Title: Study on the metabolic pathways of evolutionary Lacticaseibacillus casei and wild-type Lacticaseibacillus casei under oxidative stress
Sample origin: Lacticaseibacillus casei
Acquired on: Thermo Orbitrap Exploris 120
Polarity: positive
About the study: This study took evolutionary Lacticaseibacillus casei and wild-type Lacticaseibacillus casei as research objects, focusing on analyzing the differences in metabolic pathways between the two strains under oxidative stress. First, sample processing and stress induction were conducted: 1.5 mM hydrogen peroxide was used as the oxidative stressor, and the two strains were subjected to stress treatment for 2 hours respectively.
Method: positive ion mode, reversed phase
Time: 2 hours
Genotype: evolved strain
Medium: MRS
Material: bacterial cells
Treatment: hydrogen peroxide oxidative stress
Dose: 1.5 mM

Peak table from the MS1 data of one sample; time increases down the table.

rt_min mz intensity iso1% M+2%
2.98 600.6035 2.6e6 103 -
2.98 487.2320 2.2e6 53 -
2.98 654.8133 1.9e6 63 -
2.98 298.6795 1.8e6 - -
2.99 634.3215 5.9e6 56 -
2.99 250.1367 4.6e6 24 -
2.99 368.1748 3.1e6 35 -
2.99 610.7855 2.9e6 80 -
2.99 655.3065 2.4e6 49 -
2.99 266.1480 2.4e6 - -
2.99 320.1819 1.7e6 - -
2.99 461.7170 8.6e6 63 -
2.99 360.2130 4.4e6 - -
2.99 710.3480 4.2e6 37 -
2.99 371.2289 3.3e6 - -
2.99 511.7486 3.2e6 38 -
2.99 922.4271 2.4e6 52 -
2.99 281.1555 2.3e6 - -
2.99 440.2516 2.2e6 - -
2.99 387.1692 1.9e6 - -
2.99 421.2066 1.9e6 - -
2.99 456.2310 1.8e6 - -
2.99 387.2716 1.7e6 - -
3.00 775.3664 1.3e7 85 -
3.00 485.3586 5.4e6 28 -
3.00 611.6264 5.0e6 105 -
3.00 756.3533 4.8e6 - -
3.00 712.3636 4.6e6 35 -
3.00 219.1287 3.4e6 - -
3.00 399.2352 3.1e6 - -
3.00 249.6735 2.7e6 - -
3.00 308.1708 2.5e6 47 -
3.00 641.8057 2.4e6 65 -
3.00 600.2888 2.1e6 63 -
3.00 784.8544 2.0e6 36 -
3.00 299.6997 2.0e6 - -
3.00 438.2442 1.8e6 - -
3.00 596.3057 1.8e6 - -
3.00 497.7319 1.7e6 - -
3.00 102.0913 1.3e7 - -
3.00 728.8368 6.5e6 72 -
3.00 338.1453 6.4e6 29 -
3.00 440.2358 4.4e6 62 -
3.00 378.5333 3.6e6 76 -
3.00 563.7724 1.7e6 107 -
3.01 549.2461 9.1e6 92 -
3.01 823.3634 3.1e6 72 -
3.01 684.3063 2.0e6 80 -
3.01 950.9435 1.3e7 94 -
3.01 363.7112 7.9e6 31 -
3.01 453.7195 7.4e6 51 -
3.01 357.2134 3.5e6 - -
3.01 484.7433 3.0e6 48 -
3.01 800.3812 3.0e6 37 -
3.01 661.8248 2.8e6 64 -
3.01 938.4216 2.7e6 52 -
3.01 267.4813 2.4e6 57 -
3.01 538.2861 2.3e6 78 -
3.01 906.4326 2.3e6 33 -
3.01 324.1629 2.3e6 - -
3.01 798.8600 2.3e6 92 -
3.02 285.1346 1.0e7 20 -
3.02 603.2810 9.8e6 32 -
3.02 634.2946 8.1e6 130 -
3.02 736.3638 8.0e6 45 -
3.02 302.1439 7.6e6 30 -
3.02 368.6853 5.2e6 45 -
3.02 390.6923 4.6e6 42 -
3.02 302.2074 3.5e6 - -
3.02 456.2812 3.3e6 - -
3.02 649.8200 3.0e6 62 -
3.02 233.1443 2.9e6 35 -
3.02 593.7792 2.4e6 - -
3.02 811.3956 2.3e6 48 -
3.02 414.2029 2.2e6 - -
3.02 617.3217 2.0e6 65 -
3.02 690.3337 1.9e6 - -
3.02 540.2831 1.8e6 50 -
3.02 315.6945 1.8e6 56 -
3.02 570.2894 1.8e6 - -
3.02 343.1850 1.8e6 - -
3.02 304.1768 9.7e6 16 -
3.02 433.5485 4.9e6 68 -
3.02 304.1504 4.7e6 - -
3.02 478.2505 4.7e6 40 -
3.02 242.1862 4.7e6 - -
3.02 756.8477 2.6e6 81 -
3.02 720.8406 2.4e6 68 -
3.02 686.8350 1.9e6 106 -
3.03 539.7436 2.5e6 48 -
3.03 359.2291 2.3e6 - -
3.03 602.2784 1.3e7 - -
3.03 618.3251 1.2e7 29 -
3.03 783.4361 5.8e6 37 -
3.03 448.2023 5.1e6 42 -
3.03 650.2881 5.0e6 - -
3.03 420.7324 3.1e6 57 -
3.03 277.1182 2.9e6 - -
3.03 617.2774 2.4e6 72 -
3.04 222.6262 6.0e6 19 -
3.04 424.1713 3.2e6 - -
3.04 508.2570 3.0e6 48 -
3.04 435.2277 3.0e6 45 -
3.04 759.3698 2.8e6 119 -
3.04 205.0971 2.3e6 - -
3.04 473.2265 2.2e6 38 -
3.04 318.1297 1.8e6 - -
3.04 618.7786 7.9e6 60 -
3.04 911.3889 6.2e6 108 -
3.04 317.6816 6.1e6 36 -
3.04 753.8450 5.3e6 81 -
3.04 215.1390 5.0e6 - -
3.04 655.3238 4.1e6 74 -
3.04 631.3189 3.9e6 73 -
3.04 387.2240 3.0e6 - -
3.04 300.1792 2.8e6 - -
3.04 612.8083 2.1e6 - -
3.04 668.9850 2.0e6 155 -
3.04 506.2471 2.0e6 - -
3.04 425.2090 1.8e6 - -
3.05 338.1769 5.4e6 41 -
3.05 466.7328 4.3e6 64 -
3.05 439.2259 3.0e6 58 -
3.05 378.7037 3.0e6 44 -
3.05 157.0972 2.6e6 - -
3.05 853.4535 2.5e6 50 -
3.05 554.5780 1.9e6 68 -
3.05 723.8544 1.8e6 85 -
3.05 606.2977 1.8e6 - -
3.05 612.5574 1.7e6 93 -
3.05 573.2703 1.7e6 - -
3.05 195.1128 9.2e6 - -
3.05 565.7514 5.7e6 50 -
3.05 360.6877 3.7e6 37 -
3.05 511.2329 3.2e6 46 -
3.05 499.2343 3.1e6 42 -
3.05 373.2082 2.9e6 - -
3.05 530.2942 2.0e6 - -
3.05 533.2509 1.9e6 - -
3.05 337.1504 1.9e6 - -
3.05 383.7197 8.6e6 37 -
3.05 633.3165 5.3e6 66 -
3.05 304.1869 3.9e6 - -
3.05 584.7843 3.9e6 57 -
3.05 575.2630 3.4e6 53 -
3.05 656.3241 2.6e6 65 -
3.05 545.2566 2.4e6 - -
3.05 260.1776 1.9e6 - -
3.06 695.3425 1.2e7 75 -
3.06 260.1605 7.8e6 - -
3.06 499.2570 6.1e6 42 -
3.06 214.6288 5.3e6 23 -
3.06 788.3749 4.8e6 76 -
3.06 832.4014 4.3e6 77 -
3.06 253.1183 3.8e6 - -
3.06 587.2836 3.7e6 55 -
3.06 598.3210 3.7e6 26 -
3.06 468.2333 3.3e6 44 -
3.06 375.1881 3.3e6 - -
3.06 435.2417 2.7e6 64 -
3.06 462.7197 2.6e6 - -
3.06 318.2022 2.5e6 - -
3.06 192.1383 2.4e6 - -
3.06 312.1613 2.4e6 - -
3.06 330.2024 2.3e6 - -
3.06 418.6927 2.3e6 - -
3.06 404.2028 2.2e6 46 -
3.06 630.3097 2.2e6 - -
3.06 505.2322 1.9e6 - -
3.06 641.8146 1.8e6 - -
3.06 527.2828 7.6e6 25 -
3.06 785.3612 7.0e6 70 -
3.06 432.6962 6.2e6 50 -
3.06 615.3105 6.1e6 29 -
3.06 767.3698 2.9e6 76 -
3.06 258.1698 2.9e6 - -
3.06 611.2785 2.9e6 - -
3.06 466.2405 2.5e6 - -
3.06 317.1824 2.3e6 - -
3.06 656.8122 2.2e6 - -
3.06 496.7437 2.2e6 47 -
3.06 253.1420 1.7e6 - -
3.07 318.1660 1.3e7 19 -
3.07 367.1500 1.3e7 20 -
3.07 256.8505 4.9e6 51 -
3.07 555.2967 4.1e6 - -
3.07 441.2348 3.6e6 28 -
3.07 441.7195 3.4e6 47 -
3.07 600.3001 3.3e6 33 -
3.07 542.7731 2.9e6 - -
3.07 561.2884 2.8e6 - -
3.07 203.1390 2.6e6 - -
3.07 352.1506 2.5e6 - -
3.07 423.1998 2.4e6 - -
3.07 588.3024 2.2e6 - -
3.07 228.1342 2.1e6 - -
3.07 507.7560 2.0e6 - -
3.07 342.1717 2.0e6 - -
3.07 757.6750 1.9e6 - -
3.07 384.7723 1.8e6 - -
